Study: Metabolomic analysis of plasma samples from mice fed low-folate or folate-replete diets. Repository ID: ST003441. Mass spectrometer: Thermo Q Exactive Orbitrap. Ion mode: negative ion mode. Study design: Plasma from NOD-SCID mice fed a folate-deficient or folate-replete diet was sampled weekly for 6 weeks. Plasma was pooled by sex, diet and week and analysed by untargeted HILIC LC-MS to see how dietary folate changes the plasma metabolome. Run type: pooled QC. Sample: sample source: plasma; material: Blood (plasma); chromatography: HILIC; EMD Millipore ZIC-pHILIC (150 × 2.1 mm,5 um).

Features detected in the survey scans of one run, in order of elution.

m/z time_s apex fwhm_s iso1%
204.982 200 4.0e4 11 -
94.978 200 2.7e4 100 -
99.009 200 2.5e4 36 -
441.873 200 2.3e4 201 -
390.950 200 2.3e4 105 -
350.861 200 1.6e4 16 -
71.014 200 1.5e4 8 -
178.055 202 1.7e4 92 -
152.987 202 1.5e4 10 -
188.003 203 1.1e5 10 -
79.957 203 5.2e4 13 -
144.067 204 4.5e4 25 -
453.994 204 2.5e4 12 -
260.151 204 1.9e4 29 -
360.878 204 1.9e4 168 -
198.078 204 1.5e4 51 -
130.051 204 1.5e4 22 -
220.937 205 1.0e5 381 -
219.940 205 3.6e4 254 -
138.056 205 1.6e4 33 -
221.151 205 1.5e4 12 -
174.056 206 2.0e4 15 -
94.030 206 1.8e4 27 -
169.000 208 4.0e4 16 -
319.900 208 2.9e4 339 -
150.989 208 2.0e4 17 -
121.066 208 1.5e4 36 -
261.089 209 1.6e4 23 -
231.078 210 2.3e4 21 -
234.933 210 1.9e4 35 -
148.052 210 1.5e4 8 -
187.108 210 1.5e4 11 -
381.906 211 2.0e4 111 -
401.158 211 1.8e4 35 -
125.025 213 2.3e4 61 -
187.867 213 2.3e4 82 -
184.098 213 1.8e4 27 -
104.072 213 1.7e4 6 -
539.836 213 1.5e4 40 -
249.171 213 1.5e4 23 -
412.092 214 1.6e4 45 -
174.963 215 1.5e4 82 -
180.034 217 4.1e4 19 -
327.986 217 1.8e4 87 -
242.104 217 1.7e4 25 -
111.020 219 6.6e4 36 -
295.229 219 1.6e4 17 -
297.154 220 1.8e4 120 -
430.837 220 1.6e4 22 -
137.036 221 8.4e4 19 -
202.109 221 4.5e4 28 -
94.984 221 2.7e4 19 -
165.056 221 2.4e4 21 -
147.067 221 1.9e4 22 -
413.880 221 1.7e4 76 -
136.052 221 1.7e4 29 -
264.001 221 1.5e4 7 -
288.059 221 1.5e4 41 -
160.915 222 2.6e4 12 -
97.041 222 1.6e4 40 -
157.915 222 1.5e4 8 -
114.056 222 1.5e4 40 -
169.018 223 3.8e4 11 -
164.984 223 3.5e4 134 -
154.916 223 1.7e4 5 -
227.129 223 1.6e4 19 -
133.052 223 1.5e4 11 -
320.896 225 1.0e5 377 -
223.109 225 1.8e4 63 -
471.011 225 1.7e4 15 -
241.072 225 1.7e4 28 -
474.844 226 9.5e4 88 -
398.863 226 2.4e4 51 -
480.866 226 2.1e4 156 -
203.003 226 1.7e4 10 -
343.065 227 5.5e4 107 -
227.998 227 5.3e4 13 -
484.880 227 2.0e4 197 -
168.837 227 1.7e4 85 -
283.083 227 1.6e4 18 -
191.083 227 1.6e4 15 -
139.040 228 1.5e4 30 -
229.120 230 2.1e4 31 -
133.992 230 1.9e4 6 -
93.002 230 1.6e4 22 -
261.044 232 8.5e4 18 -
475.843 232 4.0e4 30 -
473.847 233 3.1e4 51 -
410.043 233 2.8e4 319 -
122.025 233 2.6e4 229 -
164.083 234 1.8e4 134 -
151.077 234 1.7e4 132 -
137.987 234 1.7e4 40 -
346.064 234 1.5e4 12 -
99.009 234 1.4e4 12 -
242.962 236 3.8e4 202 -
234.159 236 1.5e4 10 -
79.957 237 8.9e4 11 -
209.829 237 1.8e4 12 -
562.816 237 1.7e4 14 -
402.889 238 3.0e4 190 -
462.855 238 2.7e4 221 -
378.033 238 2.5e4 12 -
133.066 238 2.0e4 181 -
260.130 238 1.8e4 48 -
170.834 239 2.6e4 78 -
148.052 239 1.6e4 13 -
167.054 240 2.9e4 51 -
842.560 240 1.9e4 12 -
252.088 240 1.7e4 22 -
250.019 240 1.6e4 10 -
213.002 242 7.0e4 16 -
197.958 242 6.4e4 403 -
207.140 242 1.7e4 63 -
401.047 242 1.6e4 10 -
159.103 242 1.5e4 7 -
379.910 243 3.5e4 218 -
446.994 243 3.1e4 8 -
349.003 243 1.7e4 17 -
600.799 243 1.6e4 12 -
82.961 243 1.6e4 10 -
423.091 244 6.1e4 13 -
273.977 244 2.9e4 11 -
301.932 244 2.3e4 197 -
309.901 244 2.2e4 11 -
311.902 244 1.9e4 71 -
171.832 244 1.9e4 10 -
166.023 244 1.7e4 73 -
507.952 244 1.6e4 8 -
261.114 244 1.5e4 54 -
233.985 245 7.1e4 14 -
212.084 245 2.9e4 13 -
82.030 245 2.4e4 221 -
541.922 245 2.3e4 13 -
539.835 245 1.6e4 17 -
145.124 245 1.6e4 80 -
385.968 246 6.0e4 13 -
132.045 246 5.0e4 14 -
187.108 246 1.7e4 79 -
226.182 248 1.9e4 38 -
125.097 248 1.8e4 64 -
154.051 248 1.7e4 61 -
107.050 249 4.4e4 19 -
165.056 249 3.5e4 19 -
222.078 250 9.3e4 24 -
100.004 250 1.8e4 17 -
180.067 250 1.8e4 31 -
274.881 250 1.6e4 96 -
126.905 250 1.5e4 16 -
131.072 251 4.1e4 31 -
236.911 251 1.5e4 34 -
353.001 252 6.3e4 13 -
199.955 252 3.3e4 263 -
296.115 252 1.6e4 35 -
150.056 252 1.4e4 16 -
148.907 254 1.1e5 5 -
470.010 254 6.7e4 374 -
125.025 254 1.8e4 36 -
136.052 255 2.0e4 73 -
239.130 255 1.6e4 12 -
188.093 256 2.3e4 63 -
173.082 256 1.6e4 28 -
184.098 256 1.6e4 45 -
148.907 257 1.1e5 6 -
377.984 257 1.8e4 6 -
189.132 259 2.5e4 206 -
156.952 259 1.5e4 13 -
302.929 260 4.2e4 146 -
110.073 260 1.7e4 24 -
112.041 261 4.6e4 28 -
200.003 261 2.5e4 16 -
155.035 262 1.5e4 21 -
214.019 263 8.7e4 13 -
387.142 263 1.8e4 23 -
416.873 263 1.6e4 21 -
294.889 263 1.5e4 56 -
440.873 265 6.1e4 228 -
502.847 265 1.9e4 104 -
336.871 266 2.5e4 372 -
128.072 266 1.6e4 6 -
197.155 266 1.5e4 13 -
439.877 267 3.2e4 224 -
260.130 267 1.7e4 63 -
262.145 267 1.5e4 6 -
380.906 268 6.2e4 218 -
199.062 268 2.0e4 149 -
264.944 268 1.6e4 91 -
305.177 268 1.6e4 38 -
166.041 269 1.6e4 10 -
180.104 269 1.5e4 65 -
215.104 271 4.0e4 28 -
540.832 271 2.9e4 146 -
517.854 271 1.8e4 30 -
111.057 271 1.6e4 68 -
185.013 273 2.7e4 12 -
200.093 273 2.0e4 35 -
282.901 273 1.6e4 12 -
82.041 274 2.4e4 183 -
189.005 276 2.1e4 50 -
202.073 276 1.7e4 22 -
149.098 276 1.6e4 81 -
221.936 276 1.5e4 8 -
174.078 277 9.5e4 25 -
309.102 277 1.5e4 22 -
110.976 278 7.6e4 12 -
99.009 278 2.1e4 75 -
201.114 278 1.4e4 35 -
74.025 278 1.4e4 25 -
221.031 279 4.2e4 15 -
227.129 279 2.0e4 90 -
385.166 279 1.9e4 18 -
224.878 279 1.6e4 46 -
135.030 279 1.6e4 18 -
96.970 279 1.4e4 30 -
155.002 280 2.8e4 25 -
112.052 282 1.1e5 16 -
280.237 282 2.6e4 29 -
392.069 282 2.5e4 25 -
132.930 282 2.4e4 196 -
472.974 282 1.9e4 18 -
115.071 283 4.5e4 17 -
93.002 283 2.2e4 28 -
400.056 284 3.8e4 27 -
114.056 284 1.6e4 31 -
176.930 284 1.6e4 17 -
151.052 284 1.5e4 52 -
150.002 285 2.5e4 299 -
219.107 285 2.4e4 27 -
149.046 285 1.5e4 15 -
562.815 286 2.2e4 44 -
222.992 288 2.7e4 12 -
167.054 288 2.4e4 11 -
334.028 288 2.2e4 13 -
420.015 288 1.5e4 21 -
94.984 289 2.6e4 21 -
110.036 289 1.6e4 28 -
94.030 289 1.4e4 18 -
160.062 290 2.7e4 25 -
153.067 290 1.7e4 74 -
218.997 291 3.7e4 15 -
284.025 292 1.8e4 71 -
298.762 292 1.5e4 16 -
300.911 294 2.2e4 228 -
324.911 295 2.0e4 166 -
147.067 295 1.9e4 23 -
412.826 296 1.5e4 17 -
240.144 297 2.1e4 143 -
468.145 297 1.9e4 18 -
265.045 297 1.9e4 12 -
227.166 297 1.8e4 23 -
149.098 297 1.7e4 8 -
96.970 297 1.7e4 16 -
159.030 297 1.5e4 17 -
84.951 298 3.6e4 11 -
167.054 298 2.9e4 17 -
214.092 298 1.9e4 22 -
223.109 298 1.7e4 68 -
82.961 298 1.5e4 47 -
291.200 298 1.5e4 10 -
82.954 300 8.5e4 10 -
204.065 300 4.4e4 18 -
416.015 300 2.8e4 24 -
334.898 300 1.7e4 8 -
111.020 301 1.2e5 19 -
243.063 301 5.8e4 16 -
425.014 301 3.3e4 17 -
130.051 301 3.1e4 54 -
200.952 301 2.0e4 177 -
227.794 301 1.9e4 25 -
418.169 301 1.7e4 6 -
417.961 301 1.5e4 8 -
147.046 302 8.7e4 19 -
351.134 302 5.9e4 14 -
375.160 302 3.9e4 22 -
408.142 302 2.8e4 13 -
303.766 302 1.6e4 35 -
173.096 303 6.6e4 21 -
361.161 303 4.8e4 14 -
207.103 303 1.8e4 121 -
266.152 303 1.5e4 12 -
156.076 304 3.4e4 18 -
387.999 304 2.3e4 246 -
340.034 304 2.2e4 21 -
180.034 306 2.6e4 80 -
163.041 306 2.3e4 18 -
363.003 306 2.1e4 16 -
264.001 306 1.9e4 10 -
267.061 306 1.5e4 7 -
381.906 306 1.5e4 36 -
245.078 307 5.6e4 17 -
79.957 307 5.4e4 52 -
385.188 307 1.8e4 21 -
126.905 307 1.6e4 13 -
139.040 307 1.5e4 16 -
247.138 308 2.1e4 252 -
355.017 309 3.4e4 17 -
111.057 309 1.8e4 11 -
279.907 311 3.6e4 272 -
125.025 311 1.6e4 13 -
155.035 312 1.6e4 17 -
297.918 313 5.1e4 376 -
123.045 313 2.3e4 37 -
317.018 313 1.8e4 13 -
140.036 313 1.7e4 33 -
135.067 314 3.6e4 13 -
371.869 314 1.7e4 31 -
121.066 314 1.6e4 29 -
142.051 315 3.6e4 27 -
551.958 315 1.8e4 28 -
239.041 315 1.8e4 12 -
371.067 315 1.7e4 24 -
219.165 315 1.6e4 10 -
158.083 317 6.1e4 23 -
411.091 318 9.9e4 106 23
269.067 318 5.6e4 19 -
254.907 318 2.2e4 200 -
420.171 318 1.8e4 33 -
266.152 318 1.6e4 17 -
226.182 318 1.5e4 40 -
94.984 319 2.5e4 18 -
124.052 319 2.3e4 94 -
197.083 319 1.9e4 27 -
91.040 320 7.1e4 13 -
201.114 320 1.6e4 19 -
186.519 320 1.6e4 22 -
210.078 320 1.5e4 36 -
468.144 321 1.8e4 25 -
117.037 323 2.6e4 15 -
94.993 323 1.7e4 18 -
135.032 324 4.0e4 16 -
476.840 324 3.8e4 59 -
279.164 324 2.7e4 354 -
226.084 324 2.1e4 17 -
297.154 324 2.0e4 68 -
170.834 324 1.9e4 15 -
173.082 324 1.5e4 34 -
253.120 326 2.5e4 24 -
83.025 326 2.5e4 193 -
263.024 326 2.3e4 16 -
377.984 326 2.2e4 75 -
286.913 326 1.5e4 28 -
136.052 326 1.5e4 15 -
166.049 327 2.7e4 31 -
312.973 327 1.7e4 28 -
207.140 327 1.5e4 17 -
562.815 329 1.6e4 19 -
352.859 329 1.5e4 12 -
395.870 330 4.8e4 71 -
473.847 330 4.3e4 39 -
398.863 330 2.9e4 51 -
534.810 330 2.9e4 25 -
412.825 330 2.1e4 33 -
552.820 330 2.0e4 35 -
178.055 330 1.9e4 57 -
192.103 330 1.6e4 6 -
489.068 331 2.0e4 83 -
271.120 331 1.7e4 13 -
166.041 331 1.6e4 25 -
303.766 332 1.8e4 24 -
82.961 332 1.6e4 18 -
311.902 334 2.5e4 43 -
283.802 334 2.1e4 131 -
288.058 334 1.9e4 42 -
125.097 334 1.8e4 19 -
317.052 334 1.6e4 16 -
160.062 335 6.7e4 22 -
362.003 335 1.8e4 31 -
137.941 336 3.8e4 104 -
111.057 336 1.7e4 23 -
180.067 336 1.5e4 11 -
89.021 337 1.1e5 7 -
414.877 337 1.0e5 90 -
419.012 337 6.6e4 112 -
397.866 337 5.1e4 93 -
311.070 337 5.0e4 18 -
518.851 337 3.2e4 216 -
103.015 337 3.1e4 10 -
234.933 337 2.6e4 33 -
381.044 337 2.3e4 11 -
196.098 337 2.2e4 180 -
469.013 337 2.1e4 207 -
190.051 337 2.1e4 16 -
309.102 337 1.9e4 50 -
224.878 337 1.8e4 35 -
471.010 337 1.8e4 99 -
99.009 337 1.8e4 30 -
591.952 337 1.7e4 8 -
216.831 338 8.5e4 241 -
207.078 338 2.4e4 18 -
298.762 338 2.2e4 52 -
139.077 338 2.2e4 53 -
99.020 338 2.2e4 215 -
115.004 338 2.0e4 25 -
416.874 338 1.8e4 33 -
280.904 340 1.2e5 380 -
187.049 340 5.0e4 8 -
175.062 340 2.3e4 8 -
114.056 340 2.0e4 48 -
93.019 340 1.8e4 17 -
202.109 340 1.6e4 18 -
